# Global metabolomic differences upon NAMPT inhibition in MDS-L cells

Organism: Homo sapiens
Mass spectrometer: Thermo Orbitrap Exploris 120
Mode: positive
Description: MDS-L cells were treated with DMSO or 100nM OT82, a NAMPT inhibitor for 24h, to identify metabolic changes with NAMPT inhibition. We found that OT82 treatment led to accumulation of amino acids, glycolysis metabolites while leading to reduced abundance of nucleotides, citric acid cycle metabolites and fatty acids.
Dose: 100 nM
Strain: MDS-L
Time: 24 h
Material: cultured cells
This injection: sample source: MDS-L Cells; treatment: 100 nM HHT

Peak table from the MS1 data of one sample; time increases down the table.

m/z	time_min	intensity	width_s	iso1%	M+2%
187.097	4.47	3.1e4	5	-	-
181.996	4.48	8.1e4	5	-	-
98.016	4.48	8.0e4	1	-	-
299.062	4.48	2.8e4	6	-	-
139.041	4.49	2.7e4	2	-	-
200.991	4.49	4.0e4	5	-	-
112.520	4.50	1.0e5	5	-	-
129.055	4.50	6.1e4	22	-	-
179.991	4.50	2.8e4	14	-	-
97.534	4.50	2.7e4	1	-	-
110.009	4.50	2.7e4	6	-	-
70.013	4.50	2.5e5	2	-	-
91.505	4.50	2.5e5	19	-	-
183.988	4.50	1.6e5	15	-	-
371.950	4.50	4.2e4	5	-	-
98.016	4.51	6.0e4	2	-	-
68.993	4.51	4.5e5	6	-	-
149.956	4.51	3.8e5	1	-	-
303.884	4.51	2.9e5	1	-	-
275.889	4.51	1.6e5	1	-	-
175.942	4.51	1.1e5	1	-	-
266.884	4.51	1.1e5	1	-	-
292.376	4.51	1.0e5	2	-	-
172.996	4.51	7.7e4	2	-	-
255.376	4.51	7.7e4	2	-	-
259.402	4.51	7.6e4	2	-	-
238.431	4.51	5.4e4	2	-	-
273.892	4.51	4.7e4	1	-	-
160.966	4.51	3.1e4	3	-	-
466.817	4.51	2.9e4	2	-	-
181.996	4.51	8.1e4	4	-	-
200.991	4.51	3.6e4	4	-	-
146.961	4.51	3.5e4	1	-	-
490.818	4.51	3.5e4	6	-	-
133.927	4.51	3.1e4	19	-	-
143.959	4.52	9.3e4	11	-	-
98.016	4.52	7.1e4	4	-	-
79.498	4.52	3.1e4	2	-	-
119.029	4.53	9.0e4	2	-	-
113.029	4.53	5.8e4	2	-	-
87.506	4.54	3.3e4	6	-	-
252.944	4.54	3.2e4	5	-	-
119.029	4.55	7.6e4	2	-	-
350.933	4.55	3.6e4	14	-	-
131.082	4.55	3.6e4	8	-	-
101.011	4.55	7.0e4	5	-	-
67.996	4.56	2.9e4	4	-	-
170.469	4.56	4.6e4	3	-	-
112.039	4.56	2.8e4	2	-	-
149.956	4.56	3.3e5	1	-	-
303.884	4.56	3.1e5	1	-	-
275.889	4.56	2.2e5	1	-	-
266.884	4.56	1.6e5	1	-	-
292.376	4.56	1.4e5	1	-	-
175.942	4.56	1.2e5	1	-	-
255.375	4.56	9.8e4	1	-	-
231.916	4.56	7.0e4	2	-	-
200.991	4.56	5.5e4	1	-	-
273.892	4.56	4.5e4	1	-	-
87.505	4.56	3.7e4	5	-	-
270.887	4.56	3.7e4	5	-	-
351.437	4.56	3.5e4	4	-	-
490.818	4.56	3.3e4	5	-	-
194.982	4.56	3.1e4	2	-	-
299.889	4.56	2.9e4	2	-	-
118.086	4.57	2.7e5	2	-	-
120.027	4.58	2.9e4	1	-	-
84.960	4.58	2.7e4	5	-	-
118.086	4.58	3.0e5	1	-	-
181.996	4.58	7.3e4	9	-	-
179.493	4.58	4.8e4	8	-	-
119.029	4.59	6.6e4	1	-	-
113.030	4.59	4.5e4	8	-	-
119.517	4.59	3.3e4	2	-	-
97.534	4.59	3.1e4	4	-	-
112.520	4.60	8.8e4	6	-	-
98.016	4.60	4.3e4	2	-	-
74.531	4.60	3.5e4	2	-	-
120.027	4.60	2.7e4	2	-	-
261.891	4.61	4.4e4	1	-	-
270.910	4.61	3.8e4	2	-	-
149.956	4.61	3.4e5	1	-	-
303.884	4.61	3.2e5	1	-	-
275.889	4.61	2.5e5	1	-	-
292.376	4.61	1.7e5	1	-	-
255.376	4.61	1.1e5	1	-	-
259.402	4.61	8.4e4	1	-	-
273.891	4.61	5.9e4	1	-	-
238.431	4.61	5.3e4	1	-	-
148.958	4.61	5.2e4	2	-	-
293.855	4.61	3.0e4	2	-	-
86.060	4.62	2.9e4	12	-	-
151.075	4.62	2.7e4	4	-	-
120.027	4.63	3.2e4	3	-	-
224.465	4.63	3.4e4	9	-	-
96.515	4.63	3.1e4	4	-	-
161.096	4.63	2.8e4	27	-	-
101.060	4.64	5.5e4	10	-	-
183.102	4.65	2.9e4	8	-	-
149.956	4.65	3.9e5	1	-	-
275.889	4.65	2.2e5	1	-	-
254.378	4.65	4.1e4	2	-	-
291.378	4.65	3.6e4	2	-	-
301.888	4.65	3.5e4	2	-	-
293.855	4.65	3.3e4	4	-	-
303.884	4.66	3.1e5	1	-	-
266.884	4.66	1.1e5	1	-	-
252.886	4.66	5.5e4	2	-	-
273.892	4.66	4.4e4	2	-	-
299.890	4.66	3.5e4	2	-	-
468.803	4.66	3.1e4	4	-	-
100.033	4.66	2.9e4	12	-	-
483.817	4.66	2.8e4	2	-	-
484.828	4.66	2.7e4	5	-	-
101.012	4.67	7.4e4	5	-	-
119.029	4.67	6.3e4	4	-	-
98.016	4.67	5.2e4	6	-	-
97.534	4.67	2.8e4	8	-	-
92.504	4.67	3.0e4	4	-	-
112.520	4.68	6.3e4	13	-	-
331.284	4.68	2.8e4	17	-	-
275.889	4.69	1.9e5	1	-	-
259.402	4.69	6.9e4	1	-	-
119.029	4.69	5.8e4	1	-	-
317.900	4.69	5.3e4	1	-	-
87.506	4.69	2.8e4	4	-	-
68.993	4.70	2.5e5	3	-	-
114.017	4.71	3.0e4	5	-	-
87.506	4.71	2.7e4	4	-	-
119.029	4.71	5.3e4	1	-	-
321.987	4.71	2.8e4	6	-	-
303.884	4.73	3.4e5	1	-	-
149.956	4.73	3.0e5	1	-	-
275.889	4.73	2.3e5	1	-	-
292.376	4.73	1.7e5	1	-	-
255.376	4.73	1.2e5	1	-	-
175.942	4.73	1.1e5	1	-	-
266.884	4.73	1.0e5	1	-	-
172.996	4.73	5.1e4	2	-	-
246.370	4.73	3.6e4	2	-	-
140.069	4.73	3.3e4	4	-	-
203.972	4.73	2.7e4	21	-	-
131.968	4.73	2.7e4	4	-	-
101.012	4.73	8.3e4	4	-	-
93.034	4.73	3.0e4	11	-	-
88.039	4.73	2.8e4	5	-	-
120.027	4.74	2.8e4	2	-	-
119.029	4.74	5.2e4	2	-	-
68.993	4.75	2.0e5	2	-	-
91.025	4.75	3.0e4	17	-	-
77.001	4.75	3.0e4	16	-	-
149.956	4.76	3.7e5	1	-	-
255.376	4.76	1.4e5	1	-	-
175.942	4.76	9.1e4	1	-	-
292.376	4.76	1.7e5	1	-	-
266.883	4.76	1.0e5	1	-	-
259.402	4.76	6.7e4	1	-	-
98.016	4.76	4.9e4	6	-	-
172.996	4.76	4.0e4	3	-	-
264.381	4.76	3.4e4	2	-	-
154.086	4.77	2.8e4	18	-	-
120.027	4.77	2.9e4	2	-	-
69.994	4.78	3.7e4	15	-	-
95.044	4.78	2.9e4	9	-	-
261.891	4.78	5.6e4	1	-	-
125.536	4.79	2.7e4	4	-	-
172.995	4.81	3.3e4	5	-	-
97.534	4.81	3.1e4	9	-	-
173.081	4.82	3.2e4	27	-	-
87.506	4.82	2.7e4	3	-	-
283.370	4.83	2.8e4	5	-	-
301.888	4.83	3.6e4	4	-	-
73.065	4.84	4.6e4	17	-	-
148.958	4.85	4.1e4	3	-	-
153.091	4.86	2.7e4	6	-	-
101.012	4.86	6.7e4	6	-	-
88.084	4.87	2.7e4	3	-	-
265.886	4.87	3.1e4	7	-	-
114.022	4.88	2.9e4	8	-	-
270.910	4.89	3.8e4	3	-	-
101.012	4.91	6.3e4	4	-	-
200.991	4.91	2.9e4	4	-	-
264.381	4.94	4.5e4	5	-	-
200.991	4.95	2.7e4	3	-	-
111.530	4.95	3.0e4	6	-	-
101.012	4.96	6.0e4	1	-	-
